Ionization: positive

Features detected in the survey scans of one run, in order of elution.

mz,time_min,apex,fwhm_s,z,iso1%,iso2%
943.192,4.96,1.1e1,4,-,-,-
579.178,4.96,1.5e1,3,-,-,-
143.958,4.96,8.5e0,5,-,-,-
671.198,4.98,3.8e1,5,-,-,-
355.121,4.98,2.0e1,4,-,-,-
236.942,4.98,8.1e0,7,-,-,-
624.277,4.99,1.2e1,8,-,-,-
241.878,4.99,8.1e0,4,-,-,-
112.958,5.00,1.1e1,3,-,-,-
672.203,5.01,9.1e0,4,-,-,-
594.268,5.01,2.3e1,6,-,-,-
171.994,5.02,1.2e1,11,-,-,-
100.509,5.05,1.3e1,23,-,-,-
114.973,5.05,1.0e1,14,-,-,-
141.961,5.06,4.4e1,16,-,-,-
559.179,5.06,3.0e1,3,-,-,-
609.186,5.07,3.9e1,4,-,-,-
606.198,5.07,1.5e1,3,-,-,-
596.290,5.07,1.2e1,5,-,-,-
629.182,5.07,1.3e1,3,-,-,-
347.084,5.08,3.4e1,3,-,-,-
156.966,5.09,1.0e1,4,-,-,-
595.174,5.10,1.9e1,5,-,-,-
177.056,5.11,1.4e1,4,-,-,-
478.120,5.11,9.1e0,3,-,-,-
627.186,5.12,1.5e1,4,-,-,-
143.957,5.12,1.1e1,6,-,-,-
111.984,5.12,2.0e1,4,-,-,-
787.204,5.14,2.1e1,2,-,-,-
594.264,5.14,1.5e1,7,-,-,-
112.959,5.17,1.6e1,4,-,-,-
143.958,5.17,1.0e1,6,-,-,-
639.186,5.18,1.8e1,3,-,-,-
787.219,5.18,1.8e1,3,-,-,-
141.959,5.23,4.0e1,9,-,-,-
105.036,5.23,2.4e1,3,-,-,-
401.162,5.23,1.9e1,3,-,-,-
777.273,5.23,1.1e1,2,-,-,-
114.975,5.23,9.5e0,3,-,-,-
263.975,5.24,2.4e1,3,-,-,-
171.996,5.27,1.4e1,4,-,-,-
114.969,5.27,1.1e1,13,-,-,-
111.983,5.28,2.4e1,9,-,-,-
515.119,5.29,1.5e1,3,-,-,-
757.201,5.30,2.5e1,3,-,-,-
546.045,5.30,2.0e1,5,-,-,-
159.972,5.32,9.1e0,4,-,-,-
831.174,5.33,1.1e1,4,-,-,-
172.001,5.35,1.8e1,3,-,-,-
393.187,5.36,4.3e1,4,-,-,-
112.959,5.37,1.4e1,6,-,-,-
169.977,5.38,1.7e1,3,-,-,-
145.931,5.39,1.6e1,5,-,-,-
186.962,5.41,3.7e1,6,-,-,-
110.018,5.41,1.8e1,14,-,-,-
684.183,5.43,9.1e0,4,-,-,-
154.991,5.47,2.1e1,4,-,-,-
392.252,5.48,2.3e1,3,-,-,-
111.986,5.49,2.6e1,8,-,-,-
139.987,5.49,1.1e1,7,-,-,-
744.230,5.51,2.9e1,3,-,-,-
655.180,5.51,1.2e1,3,-,-,-
515.147,5.53,4.6e1,5,-,-,-
771.225,5.53,2.2e1,4,-,-,-
339.076,5.53,2.1e1,4,-,-,-
671.205,5.53,1.3e1,6,-,-,-
711.196,5.54,2.7e1,4,-,-,-
171.998,5.55,1.5e1,4,-,-,-
715.201,5.56,2.1e1,4,-,-,-
429.157,5.56,9.1e0,4,-,-,-
433.245,5.57,2.4e1,3,-,-,-
143.965,5.59,1.1e1,4,-,-,-
156.965,5.60,1.2e1,12,-,-,-
159.968,5.62,1.3e1,11,-,-,-
111.520,5.62,9.1e0,12,-,-,-
741.210,5.63,1.6e1,4,-,-,-
599.299,5.65,2.7e1,4,-,-,-
468.235,5.65,1.8e1,4,-,-,-
112.960,5.66,1.2e1,11,-,-,-
115.965,5.67,2.3e1,13,-,-,-
171.992,5.67,1.5e1,9,-,-,-
769.206,5.67,3.4e1,5,1,44,-
114.969,5.67,1.3e1,7,-,-,-
771.247,5.68,2.8e1,3,-,-,-
567.178,5.69,3.6e1,4,-,-,-
110.019,5.70,2.0e1,12,-,-,-
739.194,5.71,4.5e1,3,-,-,-
159.970,5.71,1.3e1,8,-,-,-
773.249,5.73,1.5e1,5,-,-,-
156.971,5.73,1.5e1,8,-,-,-
229.142,5.73,1.3e1,4,-,-,-
772.222,5.76,2.4e1,4,-,-,-
680.196,5.76,9.1e0,4,-,-,-
213.151,5.78,4.5e1,3,-,-,-
330.075,5.78,2.9e1,4,-,-,-
271.193,5.80,2.0e1,5,-,-,-
666.215,5.80,1.5e1,3,-,-,-
258.897,5.80,1.2e1,4,-,-,-
613.304,5.80,1.1e1,3,-,-,-
111.519,5.80,9.1e0,7,-,-,-
182.983,5.82,1.7e1,4,-,-,-
143.956,5.84,1.1e1,5,-,-,-
241.891,5.85,1.3e1,6,-,-,-
115.965,5.86,2.0e1,20,-,-,-
114.969,5.86,1.2e1,5,-,-,-
165.026,5.86,1.1e1,3,-,-,-
110.017,5.88,1.7e1,12,-,-,-
171.995,5.88,1.5e1,4,-,-,-
154.995,5.89,1.5e1,4,-,-,-
233.985,5.89,1.9e1,3,-,-,-
237.959,5.90,3.0e1,4,-,-,-
139.039,5.90,2.4e1,5,-,-,-
121.029,5.90,1.8e1,4,-,-,-
100.509,5.90,1.1e1,8,-,-,-
145.937,5.92,1.4e1,4,-,-,-
831.247,5.92,1.1e1,3,-,-,-
112.955,5.93,1.2e1,8,-,-,-
158.005,5.93,9.1e0,6,-,-,-
358.143,5.94,2.9e1,3,-,-,-
169.982,5.94,1.9e1,5,-,-,-
182.980,5.94,1.6e1,5,-,-,-
159.963,5.94,1.3e1,6,-,-,-
236.943,5.95,9.1e0,5,-,-,-
236.937,5.95,8.1e0,8,-,-,-
745.213,5.97,1.4e1,6,-,-,-
241.887,5.97,9.1e0,3,-,-,-
193.122,6.00,1.2e1,4,-,-,-
156.966,6.00,1.1e1,6,-,-,-
111.522,6.01,1.0e1,7,-,-,-
159.967,6.04,1.6e1,18,-,-,-
110.022,6.04,1.4e1,3,-,-,-
141.964,6.05,3.5e1,6,-,-,-
700.216,6.05,2.6e1,2,-,-,-
631.175,6.05,1.5e1,3,-,-,-
154.990,6.05,1.8e1,2,-,-,-
353.082,6.05,1.0e1,4,-,-,-
139.024,6.05,9.1e0,5,-,-,-
186.959,6.06,4.5e1,23,-,-,-
113.018,6.06,8.1e0,8,-,-,-
659.205,6.08,2.3e1,4,-,-,-
671.208,6.09,1.3e1,5,-,-,-
114.971,6.10,1.4e1,4,-,-,-
112.958,6.10,1.3e1,13,-,-,-
143.963,6.10,1.1e1,3,-,-,-
689.216,6.11,4.1e1,6,1,40,-
690.206,6.12,2.1e1,6,-,-,-
171.994,6.12,1.9e1,10,-,-,-
140.994,6.15,8.1e0,5,-,-,-
112.016,6.16,3.9e1,21,-,-,-
111.982,6.16,1.9e1,5,-,-,-
111.987,6.17,2.2e1,6,-,-,-
169.980,6.19,1.7e1,16,-,-,-
100.509,6.20,1.5e1,14,-,-,-
117.963,6.20,9.2e0,8,-,-,-
145.931,6.21,1.5e1,8,-,-,-
149.957,6.22,9.1e0,6,-,-,-
114.971,6.22,9.1e0,4,-,-,-
154.988,6.23,2.3e1,9,-,-,-
141.961,6.25,4.2e1,13,-,-,-
112.015,6.25,2.8e1,5,-,-,-
557.165,6.25,1.7e1,3,-,-,-
145.936,6.26,1.0e1,3,-,-,-
111.518,6.27,1.2e1,5,-,-,-
110.018,6.29,2.5e1,25,-,-,-
413.141,6.31,1.0e1,4,-,-,-
399.198,6.32,3.4e1,3,-,-,-
430.124,6.33,3.7e1,5,-,-,-
112.959,6.33,1.4e1,4,-,-,-
145.931,6.35,1.4e1,4,-,-,-
139.989,6.36,1.5e1,6,-,-,-
171.993,6.38,1.6e1,5,-,-,-
143.959,6.38,1.3e1,4,-,-,-
112.963,6.38,1.2e1,3,-,-,-
796.265,6.39,2.3e1,4,-,-,-
241.889,6.41,1.1e1,6,-,-,-
303.893,6.41,8.4e0,5,-,-,-
139.993,6.42,1.9e1,7,-,-,-
169.980,6.42,1.8e1,10,-,-,-
236.946,6.43,1.0e1,5,-,-,-
184.979,6.43,9.1e0,4,-,-,-
729.192,6.45,1.1e1,2,-,-,-
159.965,6.47,2.5e1,4,-,-,-
139.021,6.48,9.6e0,2,-,-,-
171.996,6.49,1.6e1,5,-,-,-
139.988,6.51,1.5e1,7,-,-,-
100.508,6.54,1.4e1,19,-,-,-
158.008,6.54,1.1e1,5,-,-,-
142.963,6.55,1.2e1,3,-,-,-
169.976,6.56,1.9e1,5,-,-,-
145.929,6.56,1.0e1,5,-,-,-
143.964,6.57,1.3e1,4,-,-,-
111.521,6.57,1.3e1,7,-,-,-
114.969,6.58,1.5e1,3,-,-,-
158.002,6.60,1.1e1,6,-,-,-
549.310,6.61,2.1e1,7,-,-,-
184.988,6.62,1.8e1,7,-,-,-
141.961,6.64,4.4e1,22,-,-,-
301.252,6.65,1.1e1,5,-,-,-
467.278,6.65,9.1e0,5,-,-,-
156.964,6.68,1.1e1,6,-,-,-
165.983,6.69,8.1e0,5,-,-,-
139.987,6.70,1.5e1,8,-,-,-
139.027,6.71,8.1e0,4,-,-,-
111.985,6.75,2.9e1,30,-,-,-
154.990,6.75,2.4e1,17,-,-,-
112.957,6.75,9.2e0,3,-,-,-
115.964,6.76,2.3e1,16,-,-,-
112.518,6.76,9.1e0,4,-,-,-
171.998,6.77,1.6e1,8,-,-,-
154.994,6.78,2.0e1,4,-,-,-
112.961,6.80,1.2e1,5,-,-,-
141.960,6.83,4.4e1,12,-,-,-
169.981,6.83,1.9e1,16,-,-,-
158.006,6.83,1.2e1,7,-,-,-
171.996,6.86,1.3e1,4,-,-,-
111.987,6.87,2.3e1,3,-,-,-
156.972,6.89,1.6e1,7,-,-,-
115.967,6.91,2.1e1,9,-,-,-
100.510,6.91,1.3e1,4,-,-,-
117.962,6.93,1.3e1,8,-,-,-
113.016,6.93,1.0e1,7,-,-,-
111.522,6.94,1.4e1,7,-,-,-
467.278,6.96,8.1e0,3,-,-,-
111.983,6.97,2.5e1,11,-,-,-
139.989,6.98,2.1e1,14,-,-,-
156.972,6.99,1.4e1,4,-,-,-
241.886,7.00,1.6e1,7,-,-,-
186.956,7.01,4.7e1,5,-,-,-
159.964,7.01,1.2e1,4,-,-,-
114.969,7.02,1.2e1,3,-,-,-
171.995,7.04,1.7e1,3,-,-,-
498.145,7.04,1.5e1,3,-,-,-
497.148,7.04,2.7e1,6,-,-,-
112.017,7.06,4.6e1,21,-,-,-
169.979,7.06,1.9e1,8,-,-,-
114.974,7.08,1.1e1,5,-,-,-
112.961,7.09,1.4e1,15,-,-,-
429.997,7.09,1.2e1,5,-,-,-
110.019,7.10,2.4e1,8,-,-,-
330.070,7.10,1.4e1,5,-,-,-
430.006,7.10,1.3e1,4,-,-,-
158.004,7.10,9.1e0,3,-,-,-
143.959,7.11,1.0e1,4,-,-,-
549.142,7.12,2.0e1,5,-,-,-
171.997,7.12,1.3e1,9,-,-,-
267.065,7.13,2.8e1,3,-,-,-
156.975,7.13,1.5e1,5,-,-,-
367.189,7.14,1.8e1,3,-,-,-
301.074,7.14,1.4e1,4,-,-,-
133.106,7.14,1.1e1,4,-,-,-
550.129,7.15,9.1e0,5,-,-,-
706.368,7.16,1.2e1,4,-,-,-
135.116,7.17,2.3e1,4,-,-,-
362.138,7.17,1.9e1,5,-,-,-
308.090,7.17,1.4e1,4,-,-,-
257.194,7.18,3.8e1,5,-,-,-
159.121,7.18,3.5e1,5,-,-,-
681.428,7.18,3.1e1,2,-,-,-
505.360,7.18,3.0e1,4,-,-,-
387.150,7.18,2.8e1,7,-,-,-
603.439,7.18,2.5e1,4,-,-,-
692.359,7.18,1.9e1,5,-,-,-
732.354,7.18,1.5e1,6,-,-,-
241.890,7.18,1.2e1,6,-,-,-
360.279,7.19,3.8e1,7,-,-,-
213.152,7.19,3.6e1,5,-,-,-
177.130,7.19,3.4e1,5,-,-,-
621.450,7.19,1.8e1,4,-,-,-
194.578,7.19,1.0e1,6,-,-,-
133.101,7.20,2.0e1,6,-,-,-
467.278,7.21,1.0e1,4,-,-,-
117.966,7.21,8.6e0,5,-,-,-
297.222,7.23,1.6e1,4,-,-,-
315.230,7.23,1.2e1,5,-,-,-
100.509,7.24,1.3e1,14,-,-,-
236.943,7.24,9.1e0,2,-,-,-
153.989,7.24,8.6e0,5,-,-,-
675.250,7.25,1.6e1,3,-,-,-
139.989,7.26,2.0e1,5,-,-,-
171.996,7.26,1.6e1,3,-,-,-
113.019,7.26,8.1e0,5,-,-,-
154.986,7.27,2.1e1,11,-,-,-
114.968,7.30,1.4e1,4,-,-,-
143.962,7.31,1.3e1,6,-,-,-
115.965,7.31,2.1e1,3,-,-,-
156.967,7.31,1.3e1,3,-,-,-
139.995,7.34,1.5e1,7,-,-,-
145.933,7.35,9.1e0,4,-,-,-
303.885,7.37,1.0e1,5,-,-,-
258.891,7.37,1.0e1,3,-,-,-
141.960,7.37,4.0e1,16,-,-,-
111.987,7.40,2.8e1,12,-,-,-
100.506,7.42,1.7e1,5,-,-,-
159.967,7.42,1.4e1,7,-,-,-
143.962,7.42,1.4e1,5,-,-,-
401.179,7.44,2.0e1,3,-,-,-
127.038,7.44,9.1e0,2,-,-,-
111.985,7.45,2.3e1,11,-,-,-
114.972,7.45,1.3e1,4,-,-,-
171.151,7.46,8.7e0,2,-,-,-
156.967,7.48,1.1e1,7,-,-,-
182.978,7.48,1.8e1,4,-,-,-
114.968,7.50,1.3e1,3,-,-,-
126.959,7.51,8.1e0,6,-,-,-
139.991,7.52,1.9e1,11,-,-,-
323.086,7.52,1.2e1,5,-,-,-
184.988,7.53,1.6e1,5,-,-,-
147.117,7.54,2.0e1,6,-,-,-
238.069,7.54,1.2e1,4,-,-,-
113.017,7.54,9.1e0,10,-,-,-
153.971,7.55,9.1e0,4,-,-,-
165.130,7.56,2.8e1,8,-,-,-
612.309,7.56,2.4e1,3,-,-,-
159.118,7.56,2.4e1,4,-,-,-
147.119,7.56,2.1e1,6,-,-,-
363.294,7.56,1.1e1,4,-,-,-
117.936,7.56,8.7e0,8,-,-,-
376.307,7.57,2.7e1,5,-,-,-
613.307,7.57,2.0e1,6,-,-,-
145.935,7.58,1.1e1,4,-,-,-
362.288,7.60,3.4e1,8,-,-,-
348.282,7.60,1.3e1,3,-,-,-
156.975,7.60,1.3e1,4,-,-,-
111.522,7.60,9.1e0,7,-,-,-
308.096,7.61,2.4e1,3,-,-,-
426.177,7.62,2.3e1,5,-,-,-
171.103,7.62,1.9e1,3,-,-,-
699.426,7.62,1.3e1,4,-,-,-
177.129,7.63,4.5e1,5,1,18,-
712.404,7.63,2.2e1,4,-,-,-
167.147,7.63,2.2e1,3,-,-,-
259.210,7.63,2.0e1,3,-,-,-
508.380,7.63,1.3e1,5,-,-,-
377.316,7.63,1.2e1,2,-,-,-
600.320,7.64,1.8e1,4,-,-,-
135.117,7.64,2.7e1,5,-,-,-
147.120,7.64,1.3e1,2,-,-,-
119.085,7.64,9.6e0,3,-,-,-
133.101,7.65,3.4e1,4,-,-,-
112.964,7.65,1.0e1,4,-,-,-
171.992,7.66,1.6e1,4,-,-,-
154.993,7.68,2.2e1,5,-,-,-
110.019,7.68,1.9e1,10,-,-,-
145.930,7.68,1.3e1,7,-,-,-
273.079,7.68,1.0e1,4,-,-,-
239.065,7.68,8.1e0,5,-,-,-
140.999,7.69,9.1e0,3,-,-,-
236.937,7.70,9.1e0,5,-,-,-
268.081,7.70,2.1e1,5,-,-,-
237.148,7.71,2.9e1,6,-,-,-
270.094,7.71,1.5e1,3,-,-,-
280.091,7.71,1.5e1,5,-,-,-
139.993,7.71,1.4e1,10,-,-,-
184.989,7.71,1.2e1,5,-,-,-
158.005,7.71,1.1e1,7,-,-,-
139.022,7.71,1.1e1,7,-,-,-
273.086,7.72,2.4e1,4,-,-,-
121.100,7.72,1.5e1,3,-,-,-
119.087,7.73,2.2e1,7,-,-,-
159.966,7.74,1.1e1,5,-,-,-
133.106,7.75,1.4e1,6,-,-,-
241.888,7.75,1.2e1,3,-,-,-
117.961,7.75,8.8e0,7,-,-,-
236.945,7.75,1.3e1,3,-,-,-
154.993,7.77,2.1e1,6,-,-,-
112.517,7.77,9.5e0,7,-,-,-
100.509,7.78,1.8e1,5,-,-,-
139.994,7.83,1.2e1,3,-,-,-
100.507,7.85,1.9e1,6,-,-,-
241.885,7.85,1.9e1,3,-,-,-
171.996,7.86,2.2e1,16,-,-,-
351.216,7.87,1.6e1,9,-,-,-
531.295,7.87,1.6e1,4,-,-,-
159.969,7.87,1.3e1,5,-,-,-
568.314,7.87,9.1e0,2,-,-,-
567.322,7.89,2.9e1,3,-,-,-
258.893,7.89,1.0e1,4,-,-,-
301.258,7.90,1.9e1,4,-,-,-
111.523,7.90,1.3e1,11,-,-,-
115.967,7.92,2.3e1,13,-,-,-
145.934,7.92,1.2e1,5,-,-,-
111.520,7.92,1.1e1,11,-,-,-
169.980,7.93,1.7e1,7,-,-,-
638.245,7.95,4.1e1,6,-,-,-
156.971,7.95,1.5e1,6,-,-,-
145.929,7.97,1.5e1,5,-,-,-
283.249,7.97,1.4e1,8,-,-,-
303.898,7.98,9.1e0,6,-,-,-
641.260,8.00,8.1e0,6,-,-,-
550.310,8.01,4.1e1,8,-,-,-
547.297,8.01,2.4e1,3,-,-,-
184.983,8.01,1.7e1,7,-,-,-
299.238,8.01,1.5e1,3,-,-,-
605.292,8.01,1.4e1,4,-,-,-
114.971,8.01,1.3e1,7,-,-,-
301.254,8.02,4.2e1,7,-,-,-
531.297,8.02,3.1e1,3,-,-,-
100.512,8.02,1.5e1,4,-,-,-
467.291,8.03,1.3e1,4,-,-,-
636.238,8.03,1.3e1,2,-,-,-
